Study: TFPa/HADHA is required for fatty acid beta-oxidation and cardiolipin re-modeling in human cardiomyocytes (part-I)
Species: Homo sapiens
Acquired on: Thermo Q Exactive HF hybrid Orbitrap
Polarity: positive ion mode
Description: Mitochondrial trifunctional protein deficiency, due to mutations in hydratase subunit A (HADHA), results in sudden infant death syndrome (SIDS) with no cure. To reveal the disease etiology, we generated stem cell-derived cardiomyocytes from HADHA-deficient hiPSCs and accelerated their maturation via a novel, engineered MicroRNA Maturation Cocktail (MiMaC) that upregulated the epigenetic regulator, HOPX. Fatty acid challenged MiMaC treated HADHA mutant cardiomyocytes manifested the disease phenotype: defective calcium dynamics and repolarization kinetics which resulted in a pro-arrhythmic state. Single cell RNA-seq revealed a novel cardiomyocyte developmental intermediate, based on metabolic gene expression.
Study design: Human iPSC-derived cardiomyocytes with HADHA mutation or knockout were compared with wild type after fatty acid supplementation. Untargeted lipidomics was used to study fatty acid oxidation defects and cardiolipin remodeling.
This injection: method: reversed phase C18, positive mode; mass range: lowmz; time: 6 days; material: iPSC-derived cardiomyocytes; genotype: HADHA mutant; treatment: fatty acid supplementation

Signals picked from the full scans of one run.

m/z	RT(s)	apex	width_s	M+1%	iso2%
196.1590	76	1.9e5	64	-	-
371.1009	76	1.8e5	2	-	-
196.1797	77	1.7e5	17	-	-
356.2154	77	1.6e5	2	-	-
556.3032	78	1.8e5	2	27	-
320.2558	78	1.4e6	5	20	-
343.3318	78	1.4e6	5	20	-
280.2634	78	1.4e6	3	19	-
327.1523	79	3.7e5	2	22	-
385.3786	79	2.3e5	5	23	-
129.1022	79	4.1e5	6	-	-
474.3577	80	3.5e5	2	35	-
196.1611	80	1.7e5	16	-	-
468.3683	81	1.6e5	4	-	-
518.3215	82	6.8e5	2	28	-
398.3263	82	8.7e5	3	26	-
522.3552	83	1.4e6	3	31	5
610.3711	84	2.0e5	2	35	-
302.3052	84	3.3e5	3	18	-
178.0950	84	1.7e5	25	-	-
214.0992	85	5.6e5	9	-	-
524.3346	86	5.2e5	2	27	-
450.3576	87	1.2e6	3	29	6
214.0701	88	1.6e5	3	-	-
332.3311	88	1.2e6	3	25	-
214.1016	88	6.3e5	30	-	-
135.0837	88	1.7e5	9	-	-
170.1175	89	7.6e5	3	-	-
172.1331	89	6.1e5	2	12	-
153.0909	89	3.1e5	2	-	-
374.3012	89	2.4e5	2	-	-
135.0805	89	1.7e5	2	-	-
352.2458	89	9.1e5	3	21	-
194.1175	89	5.1e5	108	-	-
417.3684	89	2.3e5	2	-	-
482.2877	89	2.0e5	3	-	-
390.2637	89	1.8e5	2	-	-
544.3367	90	1.9e5	2	-	-
424.3418	91	1.2e6	5	30	2
196.1800	91	1.6e5	21	-	-
360.2531	92	4.1e5	3	39	-
532.3364	92	2.6e5	2	28	-
480.3085	92	2.1e5	2	25	-
444.3680	93	1.2e6	2	25	5
131.1623	93	6.4e5	7	-	-
480.3446	93	3.1e5	3	23	-
370.2950	93	1.8e5	3	-	-
532.3033	94	1.7e5	2	-	-
594.3763	95	8.4e5	4	27	-
330.2425	95	5.2e5	2	28	-
550.3500	95	4.4e5	3	25	-
172.1331	95	7.5e5	2	10	-
352.2458	95	6.8e5	2	23	-
188.1279	95	4.0e5	2	-	-
170.1174	95	2.2e5	3	-	-
374.3010	95	1.7e5	2	-	-
375.3215	96	1.8e6	2	21	-
438.2976	96	4.2e5	3	29	-
129.1022	96	4.1e5	21	-	-
417.3681	96	1.8e5	2	-	-
450.3575	96	1.9e6	2	27	-
482.3604	96	3.2e5	3	27	-
284.3310	97	1.8e6	2	25	-
214.0333	97	1.5e5	3	-	-
196.1611	98	1.9e5	7	-	-
508.3030	98	3.4e5	3	31	-
214.1086	99	2.0e5	3	-	-
254.2479	99	1.6e5	2	-	-
558.3191	100	2.6e5	3	-	-
270.3152	100	2.9e5	3	-	-
402.3575	101	1.8e6	2	30	-
127.5862	101	6.3e5	3	-	-
600.3248	101	4.1e5	3	32	-
548.3111	101	2.7e5	2	-	-
1041.6846	101	2.7e5	2	-	-
590.2956	102	4.0e5	3	22	28
127.5892	102	3.7e5	3	-	-
594.3071	102	2.6e5	3	16	-
476.3729	102	1.9e5	3	48	-
529.3285	102	1.7e5	2	-	-
127.8370	102	1.7e5	3	-	-
131.1623	102	5.9e5	12	-	-
304.2998	102	2.7e5	3	-	-
331.2167	102	1.8e5	2	-	-
346.2393	102	2.0e5	4	-	-
450.3577	103	4.3e5	4	29	-
278.2477	104	3.7e5	13	-	-
464.3136	105	4.2e5	3	28	-
372.3471	106	4.3e5	3	21	-
508.3760	106	2.5e5	2	23	-
317.1148	106	2.3e5	9	22	-
323.3055	106	1.6e5	4	15	-
326.3780	106	5.0e5	2	22	-
125.9863	106	2.0e5	44	-	-
196.1802	106	1.6e5	12	-	-
644.4944	108	1.7e5	2	35	-
600.4678	108	2.1e5	2	39	-
395.3994	109	1.2e6	3	32	5
556.4415	109	2.2e5	3	35	-
512.4155	110	3.8e5	2	25	-
622.4073	110	2.0e5	5	36	-
468.3895	110	3.9e5	3	27	-
424.3631	110	3.7e5	3	24	-
135.0837	110	1.9e5	24	-	-
666.4339	111	8.3e5	3	30	-
288.9218	111	3.8e5	107	-	-
380.3369	111	3.4e5	2	-	-
336.3108	111	2.2e5	2	-	-
330.3364	111	1.9e5	2	-	-
414.3576	111	1.7e5	2	-	-
318.2192	111	8.4e5	5	22	-
196.1590	111	1.8e5	25	-	-
367.3680	112	2.4e5	3	-	-
381.3839	112	2.3e5	3	16	-
353.3524	112	1.9e5	3	-	-
245.2263	112	1.2e6	3	17	-
297.2899	112	9.8e5	3	16	-
224.2006	112	3.7e5	4	-	-
324.3010	112	3.7e5	4	-	-
184.1696	112	3.3e5	3	-	-
432.2032	112	2.7e5	3	-	-
210.1851	112	2.6e5	3	-	-
581.5015	112	2.5e5	3	43	-
156.1382	112	2.5e5	3	-	-
170.1539	112	2.3e5	3	-	-
500.1905	112	2.0e5	3	-	-
364.2158	113	4.5e5	4	-	-
124.0870	113	4.0e5	22	-	-
142.1227	113	2.1e5	4	-	-
340.2954	113	1.8e5	4	-	-
452.3732	114	4.4e5	3	37	-
524.3710	115	2.8e5	3	37	-
401.2661	116	1.1e6	3	23	-
447.3467	116	1.6e5	20	20	-
463.1304	117	1.0e6	3	31	21
480.1570	117	8.6e5	3	35	23
508.1883	117	7.4e5	3	40	23
485.1123	117	4.8e5	3	48	25
371.1010	117	3.1e5	3	27	-
445.1198	117	2.8e5	3	46	26
297.0825	117	2.6e5	3	-	-
223.0637	117	2.0e5	3	-	-
129.1022	117	4.4e5	18	7	-
187.0615	117	3.8e5	107	-	-
428.3733	117	2.7e5	4	44	-
196.1802	118	1.8e5	24	-	-
652.3819	119	1.8e5	5	31	-
421.4150	120	2.5e5	3	29	-
167.0127	120	1.9e5	24	-	-
377.2659	120	1.7e5	2	-	-
131.1628	121	5.3e5	2	-	-
401.2660	121	3.0e5	3	25	-
135.0837	121	1.8e5	4	-	-
142.0039	121	1.5e5	25	-	-
529.3570	122	1.6e5	3	37	-
544.3685	122	1.6e5	2	-	-
300.2894	123	1.8e5	2	-	-
426.3576	124	5.5e5	3	27	-
427.2817	124	1.6e5	2	-	-
135.0837	125	1.9e5	5	-	-
129.1022	125	3.9e5	4	-	-
546.3529	125	3.9e5	3	27	-
282.2791	125	2.2e5	3	-	-
482.3241	128	4.6e5	3	27	-
371.1011	128	1.8e5	3	-	-
360.3624	130	3.1e5	3	30	-
317.1148	130	2.6e5	15	-	-
144.1747	131	1.9e5	58	-	-
478.3891	131	2.1e5	4	42	-
570.4575	132	2.4e5	3	41	-
380.2792	132	2.9e5	34	-	-
135.0837	132	1.9e5	7	-	-
526.4311	133	4.1e5	3	27	-
403.3529	133	1.7e5	3	-	-
131.1623	133	7.3e5	13	-	-
482.4050	134	6.6e5	3	34	-
438.3787	135	1.0e6	3	22	-
410.2622	135	1.2e6	2	24	-
394.3526	135	1.0e6	3	26	-
387.2792	135	8.7e5	3	26	-
297.2899	135	6.0e5	3	23	-
435.3941	135	2.6e5	2	23	-
377.3260	135	1.8e5	3	-	-
196.1601	135	1.8e5	43	-	-
196.1612	135	1.7e5	18	-	-
125.1073	135	1.7e5	104	-	-
350.3264	136	6.9e5	3	21	-
301.3212	136	5.3e5	2	17	-
533.5016	136	3.2e5	3	35	-
333.2999	136	2.5e5	3	-	-
316.2958	136	2.3e5	4	-	-
306.3003	136	1.8e5	2	-	-
289.2738	136	1.6e5	3	-	-
135.0837	136	2.2e5	4	-	-
178.0950	137	1.9e5	37	-	-
214.1087	137	1.6e5	12	-	-
228.1048	138	2.1e5	33	-	-
424.2633	139	1.1e6	3	31	-
452.2947	139	3.9e5	3	34	-
269.2262	141	5.5e5	3	22	-
622.4076	141	2.0e5	5	-	-
286.2291	142	4.9e5	3	19	-
226.9513	142	3.4e5	44	-	-
214.0706	142	1.7e5	9	-	-
676.4548	143	1.7e5	6	-	-
352.2482	143	1.5e5	32	-	-
680.4134	143	2.5e5	5	43	-
312.3626	143	1.6e5	2	-	-
454.3890	144	7.2e5	3	28	-
353.2661	144	3.2e5	3	27	-
317.1147	144	2.4e5	8	-	-
278.8933	144	2.7e5	44	-	-
196.1802	144	1.7e5	9	-	-
413.2662	144	1.6e5	14	-	-
302.1443	144	7.2e5	33	-	-
366.2637	145	6.7e5	43	24	-
125.1074	145	1.6e5	14	-	-
580.3605	146	2.2e5	3	-	-
342.3115	146	2.6e5	6	-	-
218.1515	146	1.8e5	2	-	-
184.1696	146	1.8e5	4	-	-
466.3292	147	5.7e5	4	-	-
495.3608	147	5.1e5	3	22	-
226.2165	147	5.1e5	4	-	-
212.2008	147	5.0e5	3	-	-
434.2187	147	4.4e5	4	30	-
320.2348	147	4.4e5	5	-	-
240.2320	147	3.3e5	2	-	-
382.2040	147	3.3e5	4	-	-
247.2421	147	1.5e6	3	11	-
140.8849	147	1.5e6	3	-	-
140.8884	147	9.5e5	3	-	-
283.2635	147	7.8e5	3	-	-
141.1357	147	6.1e5	3	-	-
366.2316	147	5.7e5	5	-	-
288.2871	147	5.4e5	3	-	-
647.5023	147	4.5e5	2	-	-
141.1391	147	4.0e5	3	-	-
276.6300	147	3.3e5	2	-	-
728.6176	147	3.3e5	2	-	-
288.1027	147	3.2e5	3	-	-
142.1226	147	3.2e5	2	-	-
502.2059	148	3.7e5	4	-	-
142.0039	148	2.8e5	4	-	-
129.1022	148	4.8e5	34	-	-
403.2815	148	3.2e5	3	-	-
174.1277	148	1.7e5	3	-	-
170.1540	148	1.6e5	4	-	-
369.3838	149	1.8e5	5	-	-
196.1589	149	1.8e5	2	-	-
430.3888	150	1.6e6	3	24	-
270.2792	150	1.6e5	3	-	-
408.2930	150	2.4e5	3	-	-
278.8933	150	2.4e5	28	-	-
131.1628	151	7.3e5	2	5	-
144.9821	151	3.2e5	8	-	-
353.2661	152	6.7e5	3	20	-
285.2213	152	1.5e5	6	-	-
152.0473	153	3.3e5	51	-	-
135.0838	154	2.2e5	6	-	-
400.3784	154	3.4e5	3	26	-
403.2819	155	1.6e5	3	-	-
196.1611	155	1.8e5	18	-	-
379.2819	156	4.5e5	3	-	-
214.1480	158	1.7e5	4	-	-
214.0705	158	1.7e5	9	-	-
236.0734	159	7.3e5	137	-	-
135.0838	159	2.3e5	9	-	-
196.1591	159	1.8e5	40	-	-
423.4307	159	9.7e5	3	36	-
419.2767	159	6.4e5	3	27	-
259.1473	159	4.6e5	6	-	-
220.9344	159	3.5e5	28	-	-
414.3212	159	2.5e5	3	26	-
496.4204	160	1.8e5	2	29	-
452.3943	161	1.7e5	2	-	-
174.1277	162	2.4e5	4	-	-
347.2481	162	2.8e5	3	30	-
296.2947	163	6.0e5	3	19	-
379.2818	163	1.1e6	3	-	-
270.2792	163	3.6e5	3	21	-
308.2948	163	3.5e5	3	21	-
187.0575	163	2.5e5	36	-	-
520.3685	164	4.3e5	3	38	-
146.9803	165	1.6e5	20	-	-
193.1587	167	2.7e5	3	-	-
459.4154	167	2.2e5	3	-	-
173.1324	167	1.7e5	3	-	-
270.2427	167	1.7e6	3	15	-
473.4312	167	1.4e6	3	26	3
430.3638	167	8.1e5	3	31	-
244.1907	167	6.6e5	3	16	-
227.2117	167	5.9e5	3	14	-
487.4469	167	5.2e5	3	29	-
424.2821	167	4.3e5	3	24	-
208.1697	167	4.3e5	3	-	-
209.1538	167	3.6e5	3	-	-
211.1694	167	3.4e5	3	-	-
175.1482	167	1.7e5	3	-	-
266.1520	167	1.6e5	3	-	-
286.2377	167	1.6e5	3	20	-
445.3744	168	3.2e5	3	25	-
236.1620	168	2.3e5	3	-	-
413.3235	168	2.1e5	3	-	-
444.3797	168	1.6e5	2	-	-
135.0837	168	2.4e5	6	12	-
371.1011	169	1.4e6	2	29	21
582.2075	169	6.2e5	2	51	29
559.1313	169	2.4e5	2	57	37
188.0549	169	2.3e5	36	-	-
196.1798	169	1.8e5	29	-	-
537.1492	169	2.8e5	3	49	-
196.1612	170	1.7e5	13	-	-
129.1022	171	4.4e5	20	-	-
214.0309	171	1.6e5	12	-	-
387.2793	172	2.9e5	2	-	-
142.9481	172	2.2e5	82	-	-
317.1148	173	3.5e5	20	-	-
214.0706	173	2.3e5	6	-	-
296.2946	174	1.9e5	3	-	-
178.0950	174	1.9e5	22	-	-
518.3688	175	1.3e6	2	28	-
523.3242	175	8.6e5	2	30	-
546.4003	175	6.6e5	3	32	-
124.0870	175	3.5e5	41	-	-
588.4467	175	1.7e5	2	-	-
196.1802	175	1.9e5	10	-	-
236.1621	176	1.8e5	2	-	-
250.1777	176	1.3e6	3	15	-
473.4313	176	1.3e6	2	27	-
430.3641	176	5.3e5	2	-	-
193.1587	176	3.0e5	2	13	-
424.2823	176	2.8e5	3	28	-
459.4155	176	2.7e5	2	-	-
445.3746	176	2.4e5	2	37	-
430.3889	176	2.2e5	2	-	-
158.9641	176	1.6e5	11	-	-
226.1802	177	1.6e6	2	14	-
270.2427	177	1.3e6	2	19	-
487.4469	177	6.1e5	2	37	-
227.2118	177	3.7e5	2	-	-
211.1695	177	3.6e5	2	-	-
266.1726	177	3.5e5	2	-	-
328.3211	177	2.6e5	2	-	-
221.1749	177	2.6e5	2	-	-
208.1698	177	2.4e5	2	-	-
175.1482	177	1.9e5	2	-	-
209.1538	177	1.8e5	3	-	-
181.1586	177	1.7e5	3	-	-
131.1627	177	1.0e6	2	-	-
383.2558	177	6.3e5	4	20	-
140.0682	177	4.6e5	3	-	-
497.2396	177	4.2e5	3	31	-
429.2525	177	4.1e5	4	31	-
310.3104	177	3.6e5	3	-	-
274.2741	177	1.6e5	16	-	-
711.5749	178	1.4e6	3	51	11
327.2894	178	7.3e5	2	19	-
236.1676	178	7.0e5	3	-	-
371.2404	178	3.8e5	5	36	-
773.5443	178	3.0e5	2	47	-
763.5151	178	1.9e5	2	-	-
435.2693	178	5.9e5	3	27	-
565.2269	178	1.9e5	3	-	-
390.3578	178	1.7e5	2	-	-
487.2402	178	1.6e5	3	-	-
352.2482	179	2.8e5	16	-	-
678.4706	180	4.2e5	4	53	-
213.2314	180	1.9e5	4	-	-
494.1726	181	4.2e5	2	45	-
187.0616	181	3.8e5	38	-	-
445.1200	181	2.3e5	2	-	-
214.9530	181	1.7e5	4	-	-
302.1444	181	1.2e6	7	-	-
317.1149	181	3.6e5	6	-	-
220.9344	181	2.9e5	7	-	-
464.3160	181	2.5e5	6	40	-
216.9227	182	3.8e5	8	-	-
510.4360	182	1.8e5	3	-	-
579.2927	182	1.7e5	5	-	-
164.9300	182	3.9e5	7	-	-
214.0705	182	1.9e5	5	-	-
214.1453	182	1.7e5	2	-	-
339.2869	183	6.9e5	3	-	-
395.2768	183	4.2e5	4	30	-
466.4100	183	3.4e5	2	32	-
303.1469	183	1.7e5	7	-	-
456.4045	183	2.0e5	2	-	-
323.1966	183	1.9e5	6	-	-
381.2828	183	1.7e5	13	-	-
211.1936	183	1.5e5	6	-	-
422.3838	184	3.2e5	2	20	-
125.1074	184	2.0e5	26	-	-
431.3131	184	2.4e5	2	-	-
378.3577	184	2.8e5	2	-	-
589.5640	185	5.1e5	2	-	-
329.3525	185	4.5e5	2	-	-
344.3270	185	2.0e5	2	-	-
325.3212	185	8.2e5	2	25	-
497.3771	185	2.8e5	2	-	-
